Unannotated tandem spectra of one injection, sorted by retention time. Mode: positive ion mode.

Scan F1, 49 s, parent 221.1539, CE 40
58.0659;10000,74.0606;406,148.0757;606,160.0758;665,192.9115;419

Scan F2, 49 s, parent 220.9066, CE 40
58.0659;10000,74.0608;447,148.0757;686,160.0757;646,174.9007;430,192.9114;418,202.8955;415,220.9059;871

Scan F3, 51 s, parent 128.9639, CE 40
51.1373;6763,59.4605;6489,60.3238;6250,62.3906;10000,64.2821;8657,77.8689;7261

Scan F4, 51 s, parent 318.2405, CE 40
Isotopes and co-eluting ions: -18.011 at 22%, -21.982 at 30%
217.8999;916,218.8683;1647,300.9388;1313,300.9734;2390,318.2411;10000

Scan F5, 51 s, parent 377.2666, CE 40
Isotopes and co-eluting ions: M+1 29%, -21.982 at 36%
57.0708;1031,177.1782;901,300.9770;3875,377.2691;10000

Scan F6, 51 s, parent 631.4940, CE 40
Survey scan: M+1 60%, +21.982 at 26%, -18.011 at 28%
54.8480;956,62.4564;2712,69.1777;1326,69.9759;1080,113.8366;1122,300.9503;4688,631.4885;10000

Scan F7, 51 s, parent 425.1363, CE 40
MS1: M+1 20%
51.0157;1815,79.9669;1824,96.8671;1703,208.8847;3435,217.0144;8691,217.0414;7539,264.8734;2224,299.6827;1971,300.9641;4463,425.1346;10000

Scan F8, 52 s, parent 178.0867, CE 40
55.9352;5318,71.9300;1377,72.9378;2950,74.9535;2555,84.9382;1535,89.9402;1335,90.9482;4307,96.9381;2648,102.9485;3578,105.9352;5613,114.9484;2835,117.9455;2110,118.9429;3938,123.9455;2524,132.9591;3419,132.9795;10000,135.9449;2760,136.9534;2507,149.9609;1662,150.9902;2990,159.9460;4282,163.9403;1593

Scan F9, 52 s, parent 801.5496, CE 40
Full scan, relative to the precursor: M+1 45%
175.1248;1686,184.0740;1946,186.0112;1482,300.9438;1898,300.9755;2861,801.5451;10000

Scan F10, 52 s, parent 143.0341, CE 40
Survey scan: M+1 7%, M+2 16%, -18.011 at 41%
53.0377;1066,83.0793;1036,84.9603;10000,102.9708;1484,112.1307;1041,130.8234;1154,138.0992;1027,143.0338;2441

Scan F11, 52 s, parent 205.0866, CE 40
58.0658;10000

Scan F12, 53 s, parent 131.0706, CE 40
55.9352;10000,56.9431;518,70.9585;1146,71.9300;1169,72.9377;4995,74.9534;690,84.9602;6548,88.9529;656,90.9481;2467,99.9356;1206,102.9696;854,105.9352;3328,117.9456;2067,117.9548;623,123.9453;1592

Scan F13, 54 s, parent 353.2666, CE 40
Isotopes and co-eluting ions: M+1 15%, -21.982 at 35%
67.0551;1008,95.0866;1390,110.8499;726,214.8141;10000,256.8842;803,300.9686;3164,353.2684;9502

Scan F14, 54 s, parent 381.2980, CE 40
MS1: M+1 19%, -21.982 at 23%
84.9603;610,218.8011;3818,269.9531;749,350.1997;603,381.2992;10000

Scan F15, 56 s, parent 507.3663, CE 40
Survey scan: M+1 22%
96.8977;1343,102.9869;1289,173.9430;1348,213.7693;1595,231.1917;1512,297.0075;1572,300.9613;2947,386.8918;1334,507.3688;10000

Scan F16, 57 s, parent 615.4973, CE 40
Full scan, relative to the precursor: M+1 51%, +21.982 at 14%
95.0860;581,202.0996;473,300.9463;1165,308.7779;507,398.7724;507,615.4935;10000

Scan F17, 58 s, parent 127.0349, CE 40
61.0304;3360,69.0340;4166,83.8665;3426,89.0545;3443,117.0399;10000

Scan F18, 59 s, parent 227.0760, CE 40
55.9351;3357,90.9770;721,130.9822;1062,144.9975;1449,167.0698;475,168.9254;737,169.9327;561,183.9122;10000,185.0289;1204,185.9277;626,187.0447;798,196.9192;916,201.9227;5293,203.9382;1234,209.9282;889,213.9228;1251,214.9301;478,219.9331;1383,227.0742;426

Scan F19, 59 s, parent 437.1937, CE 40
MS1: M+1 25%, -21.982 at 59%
56.9476;362,56.9508;354,114.1286;362,144.9147;421,208.0356;503,217.2473;3513,253.7690;457,300.9602;1136,431.0071;427,437.1913;10000

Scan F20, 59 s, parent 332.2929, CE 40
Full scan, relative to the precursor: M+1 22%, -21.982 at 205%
54.0573;1588,55.9346;1493,236.0491;1447,251.8447;2115,300.9453;3389,300.9813;3110,304.0977;1483,332.2911;10000

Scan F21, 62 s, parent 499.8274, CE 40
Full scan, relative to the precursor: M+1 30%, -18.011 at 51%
172.1759;1074,216.1180;10000,300.9558;2394,384.2227;981,393.1884;1210,437.0177;1072,467.8014;1208,485.8113;1537

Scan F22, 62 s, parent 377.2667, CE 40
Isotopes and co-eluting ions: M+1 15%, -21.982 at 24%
208.8831;911,214.9905;2354,215.0156;8193,283.8458;830,300.9433;1740,300.9818;1877,377.2665;10000

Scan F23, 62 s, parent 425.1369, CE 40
208.8839;4014,215.9141;2032,264.8751;2944,298.1288;2283,300.9397;3699,300.9815;7393,411.8137;5366,425.1349;10000

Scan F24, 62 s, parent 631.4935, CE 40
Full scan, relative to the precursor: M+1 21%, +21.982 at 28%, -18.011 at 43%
79.9499;1154,140.0471;1167,214.2391;8940,214.2651;6963,216.2209;1047,259.8186;1017,300.9502;3850,350.3211;1099,357.9200;994,380.8784;1064,605.7907;1003,631.4902;10000

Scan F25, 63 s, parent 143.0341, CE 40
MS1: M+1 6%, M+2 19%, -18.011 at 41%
50.6820;1114,62.3810;1815,73.6040;1067,84.9603;10000,102.9707;1307,143.0335;2363

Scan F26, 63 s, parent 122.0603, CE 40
55.9350;10000,60.9387;6997,71.9297;5312,72.9376;7144,73.9456;3604,93.9361;3962,95.0495;6226

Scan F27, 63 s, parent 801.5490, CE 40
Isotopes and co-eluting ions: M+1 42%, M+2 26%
68.9831;1736,184.9637;1836,220.8696;1713,300.9599;10000,314.3399;1633,350.2775;1615,548.9764;1823,710.6664;3264,801.5508;8105

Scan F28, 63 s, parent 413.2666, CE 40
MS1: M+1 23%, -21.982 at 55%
137.0615;2128,224.7968;1554,234.8296;1820,300.9702;3247,413.2664;10000

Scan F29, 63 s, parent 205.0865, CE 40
58.0658;10000,177.9567;479

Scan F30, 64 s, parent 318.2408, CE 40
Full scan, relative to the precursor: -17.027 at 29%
60.0448;1122,85.9656;996,208.8837;1185,218.8695;2207,273.0637;1118,300.9695;8560,318.2414;10000

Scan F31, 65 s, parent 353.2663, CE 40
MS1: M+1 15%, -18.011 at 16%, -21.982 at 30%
79.8903;974,93.0703;1261,133.8296;1020,218.8686;1453,300.9594;2766,353.2675;10000

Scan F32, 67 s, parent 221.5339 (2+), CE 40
58.0659;3507,100.9756;918,118.9859;1653,128.9702;543,136.9965;1596,146.9226;546,146.9807;1456,156.9651;1298,164.9334;556,164.9915;2853,165.9411;521,174.9758;3751,175.9770;722,184.9607;759,192.9866;10000,193.9875;1407,202.9709;9852,203.9725;1411,206.9268;430,218.9838;593,234.9971;1128,243.9980;707

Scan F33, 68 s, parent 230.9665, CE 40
84.9602;10000,86.9932;1658,101.0089;3020,105.0035;1500,119.0190;2214,129.0034;4796,131.0190;1454,143.0191;2385,145.0345;1639,147.0138;6357,155.0189;2000,157.0348;3656,159.0138;1347,161.0293;2606,173.0297;2930,174.9382;1323,185.0296;6349,189.0245;2496,190.9888;1920,203.0404;5058,213.0249;2637,216.9505;5777

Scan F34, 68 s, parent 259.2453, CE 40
86.9933;408,116.9884;446,134.9991;503,144.9836;438,154.9677;464,162.9940;847,172.9783;983,190.9889;2480,191.9898;546,196.9279;425,200.9734;1973,212.9580;660,214.9380;539,218.9838;10000,219.9849;2302,230.9692;762,240.9173;642,240.9526;1161,245.2300;756

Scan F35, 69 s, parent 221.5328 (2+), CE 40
58.0659;2880,100.9754;971,118.9860;1615,128.9705;879,136.9966;1416,146.9223;641,146.9807;1416,156.9653;1761,164.9338;473,164.9915;2202,174.9759;4544,175.9767;762,184.9609;993,192.9868;9199,193.9875;1340,202.9709;10000,203.9721;1824,206.9261;462,216.3344;736,218.9839;602,234.9969;748,243.9976;614

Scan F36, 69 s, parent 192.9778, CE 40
68.9829;1596,84.9601;2859,86.9933;3805,100.9913;925,102.9695;1503,104.9853;884,105.0037;4595,118.9431;1178,128.9692;1775,132.9796;10000,136.9958;965,146.9801;3472,146.9967;971,147.0320;1156,147.0504;3849,150.9899;3251,164.9913;9558,165.0081;1250,165.0612;1158,174.9755;4343,178.9574;1564,178.9850;1245

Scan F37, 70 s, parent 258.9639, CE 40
59.0327;606,75.0276;456,84.9602;478,91.0579;492,116.9886;462,134.9993;482,144.9835;464,162.9937;684,172.9786;922,190.9890;2805,196.9278;576,200.9732;1783,212.9580;565,214.9384;561,216.9480;451,218.9838;10000,219.9850;1120,230.9691;699,240.9169;748,240.9526;976,245.2297;1127,258.9625;2463

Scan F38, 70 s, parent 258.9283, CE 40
59.0325;535,75.0267;472,86.9933;468,91.0580;502,116.9885;424,134.9990;429,144.9832;419,162.9939;704,172.9786;902,190.9890;2476,196.9275;463,200.9733;1667,212.9573;563,214.9385;447,218.9838;10000,230.9693;727,240.9175;692,240.9531;999,245.2299;1024,258.9279;1006

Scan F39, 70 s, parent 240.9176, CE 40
68.9828;1873,84.9603;1726,86.9933;1906,105.0035;2283,181.0496;5419,184.9415;4064,188.9732;1716,198.0376;10000,202.9531;3347,212.9361;3345,212.9584;1842,213.0614;4186,214.9386;2325,216.0481;2722,218.9465;1842,218.9839;2857,222.9328;2283,223.0456;5922,226.0333;4990,226.9528;7429,227.0401;2647,230.9696;4889

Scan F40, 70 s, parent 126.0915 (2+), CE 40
68.9829;2351,86.9933;2681,99.0296;2065,105.0037;2666,117.0399;10000,126.0915;400,135.0504;4580,145.0348;1447,216.8882;545

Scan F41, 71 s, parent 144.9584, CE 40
80.0695;2934,80.0975;2618,84.9601;3842,99.0293;3390,117.0398;10000

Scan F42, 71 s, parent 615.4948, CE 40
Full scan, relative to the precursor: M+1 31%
99.1372;1934,213.9638;1979,257.8291;1925,300.9670;5908,395.8190;2013,399.2865;1897,615.4965;10000

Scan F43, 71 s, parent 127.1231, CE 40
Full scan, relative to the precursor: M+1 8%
68.9828;4500,86.9933;3066,99.0295;3867,103.1241;478,105.0033;1432,117.0399;10000,118.0410;1267

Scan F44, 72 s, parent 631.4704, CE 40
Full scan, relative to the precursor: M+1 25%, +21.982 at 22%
60.8917;1552,70.0424;1324,218.1654;10000,300.9487;2544,385.3014;1610

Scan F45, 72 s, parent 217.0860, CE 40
84.0814;1517,84.9602;10000,102.9707;809,138.9941;446,146.0809;1256,158.9743;1737,160.9608;507,176.9847;790,177.9570;643,188.9562;778,200.0579;566,206.9663;527,217.0858;1512

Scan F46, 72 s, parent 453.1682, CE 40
122.9247;10000,124.9224;2179,214.0397;692,214.0788;3167,214.1207;1909,214.1543;770,239.0296;623,253.0430;837,284.9939;2106,300.9776;830,323.8141;1508,368.8601;953,369.0223;2240,453.1671;4849

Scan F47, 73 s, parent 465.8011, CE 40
69.0608;1346,79.0724;1490,122.9248;10000,124.9229;1453,140.9144;1370,175.2132;1409,208.7860;1215,219.0235;7529,300.9829;1746,381.0799;1527

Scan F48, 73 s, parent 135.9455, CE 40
55.9350;9023,59.9410;10000,85.1102;8828,100.0069;8481

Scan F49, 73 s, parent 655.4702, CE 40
298.1572;5190,300.9413;6504,300.9750;10000,648.1891;6899

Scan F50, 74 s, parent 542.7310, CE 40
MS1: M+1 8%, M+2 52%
122.9246;10000,206.8859;7388,290.8471;5264

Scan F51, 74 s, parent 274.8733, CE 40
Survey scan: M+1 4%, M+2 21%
122.9246;10000,190.9122;699

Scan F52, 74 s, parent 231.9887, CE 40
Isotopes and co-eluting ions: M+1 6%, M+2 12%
70.0656;93,231.9885;10000

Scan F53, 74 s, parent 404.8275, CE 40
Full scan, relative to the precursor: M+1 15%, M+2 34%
122.9246;10000,235.0574;648,236.9049;4888,237.9074;502,251.0314;615,253.0295;1447,300.9608;463,320.8675;1218

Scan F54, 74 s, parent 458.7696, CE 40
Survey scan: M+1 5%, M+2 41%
122.9246;10000,206.8860;8188,290.8473;1277

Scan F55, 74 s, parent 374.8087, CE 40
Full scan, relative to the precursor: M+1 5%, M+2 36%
122.9247;10000,206.8861;7104

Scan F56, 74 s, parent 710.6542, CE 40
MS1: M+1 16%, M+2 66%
71.0708;1080,122.9245;10000,206.8865;4426,290.8473;9697,300.9345;2620,300.9749;7021

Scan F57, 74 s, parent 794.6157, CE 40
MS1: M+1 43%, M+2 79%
122.9248;10000,206.8867;4592,250.0547;1620,274.2495;2122,290.8478;7280,300.9485;5259,301.0038;2629

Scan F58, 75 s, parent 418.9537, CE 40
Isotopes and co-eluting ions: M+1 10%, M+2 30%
250.8080;1942,251.0308;10000

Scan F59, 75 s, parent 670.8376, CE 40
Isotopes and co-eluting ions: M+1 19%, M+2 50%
53.0287;619,60.9072;656,215.0281;10000,251.0309;7593,300.9512;2225,300.9877;1219,334.0391;743,334.9900;2484,342.9453;710,369.1350;716,418.9527;1116,433.3292;806,522.5883;802

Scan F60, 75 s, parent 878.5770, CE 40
100.0131;1680,134.0321;1766,216.1758;10000,216.2010;8740,300.9699;7188,579.1770;2050,592.2969;2001,724.9766;2095,787.0806;1989

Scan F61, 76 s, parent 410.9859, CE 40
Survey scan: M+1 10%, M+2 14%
112.8961;1980,114.8934;542,139.0243;201,157.0345;301,185.0305;215,203.0401;388,208.9732;219,221.0509;1207,230.9223;3296,239.0618;465,249.0456;928,250.8066;315,251.0308;1212,252.8062;219,253.0291;371,262.7585;188,263.0615;1247,275.0614;2852,305.0728;230,318.9384;2487,365.0937;264,410.9858;10000

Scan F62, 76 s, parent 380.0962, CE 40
112.8959;564,208.9726;10000,209.9760;3499,210.9708;6729,212.8513;434,214.8327;790,247.9124;4807,380.0972;1187

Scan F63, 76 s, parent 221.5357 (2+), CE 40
58.0659;2549,86.0970;5731,162.9558;10000,185.0921;457

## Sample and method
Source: Triticum aestivum
MS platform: Thermo Q Exactive HF-X Orbitrap
Extract: 80% methanol
Method: positive polarity, C18
Material: grain
Strain: Zhoumai 22
Sample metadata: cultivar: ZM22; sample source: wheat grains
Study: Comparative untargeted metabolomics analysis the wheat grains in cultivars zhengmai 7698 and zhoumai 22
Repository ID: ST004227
